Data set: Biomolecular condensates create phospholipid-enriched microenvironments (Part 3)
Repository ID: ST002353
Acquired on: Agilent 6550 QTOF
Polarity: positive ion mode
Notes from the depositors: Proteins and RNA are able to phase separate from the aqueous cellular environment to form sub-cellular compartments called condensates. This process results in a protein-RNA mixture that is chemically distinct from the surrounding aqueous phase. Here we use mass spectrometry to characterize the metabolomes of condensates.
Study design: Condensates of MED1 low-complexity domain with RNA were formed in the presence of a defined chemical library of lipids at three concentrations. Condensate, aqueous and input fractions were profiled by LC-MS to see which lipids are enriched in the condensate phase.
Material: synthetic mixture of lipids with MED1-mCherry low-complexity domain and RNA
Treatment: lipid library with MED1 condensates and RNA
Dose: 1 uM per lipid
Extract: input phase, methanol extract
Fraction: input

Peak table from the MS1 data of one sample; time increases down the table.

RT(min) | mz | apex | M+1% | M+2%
25.58 | 306.268 | 2.5e3 | - | -
25.60 | 229.178 | 5.3e3 | - | -
25.60 | 301.175 | 4.0e3 | - | -
25.60 | 243.192 | 3.4e3 | - | -
25.60 | 159.076 | 3.3e3 | - | -
25.60 | 343.294 | 3.1e3 | - | -
25.60 | 716.492 | 2.9e3 | - | -
25.60 | 188.094 | 2.9e3 | - | -
25.60 | 337.310 | 2.6e3 | - | -
25.61 | 211.097 | 5.3e3 | - | -
25.61 | 233.191 | 4.9e3 | - | -
25.61 | 681.123 | 4.3e3 | - | -
25.61 | 667.108 | 4.1e3 | - | -
25.61 | 310.125 | 3.6e3 | - | -
25.61 | 248.137 | 3.1e3 | - | -
25.63 | 285.211 | 1.1e4 | - | -
25.63 | 367.051 | 8.4e3 | - | -
25.63 | 349.306 | 6.2e3 | - | -
25.63 | 177.129 | 4.5e3 | - | -
25.63 | 192.109 | 3.6e3 | - | -
25.63 | 286.173 | 3.2e3 | - | -
25.63 | 391.285 | 2.4e3 | - | -
25.65 | 117.112 | 1.3e4 | - | -
25.65 | 139.116 | 5.0e3 | - | -
25.65 | 271.202 | 5.0e3 | - | -
25.65 | 226.188 | 4.5e3 | - | -
25.65 | 375.017 | 3.2e3 | - | -
25.65 | 313.276 | 3.1e3 | - | -
25.65 | 169.158 | 2.3e3 | - | -
25.66 | 205.117 | 3.9e3 | - | -
25.66 | 243.168 | 3.8e3 | - | -
25.66 | 314.199 | 3.4e3 | - | -
25.66 | 316.171 | 3.2e3 | - | -
25.66 | 299.260 | 2.9e3 | - | -
25.66 | 673.156 | 2.7e3 | - | -
25.66 | 245.151 | 2.7e3 | - | -
25.66 | 660.143 | 2.6e3 | - | -
25.66 | 646.130 | 2.4e3 | - | -
25.68 | 381.237 | 2.0e4 | 24 | -
25.68 | 187.071 | 1.5e4 | - | -
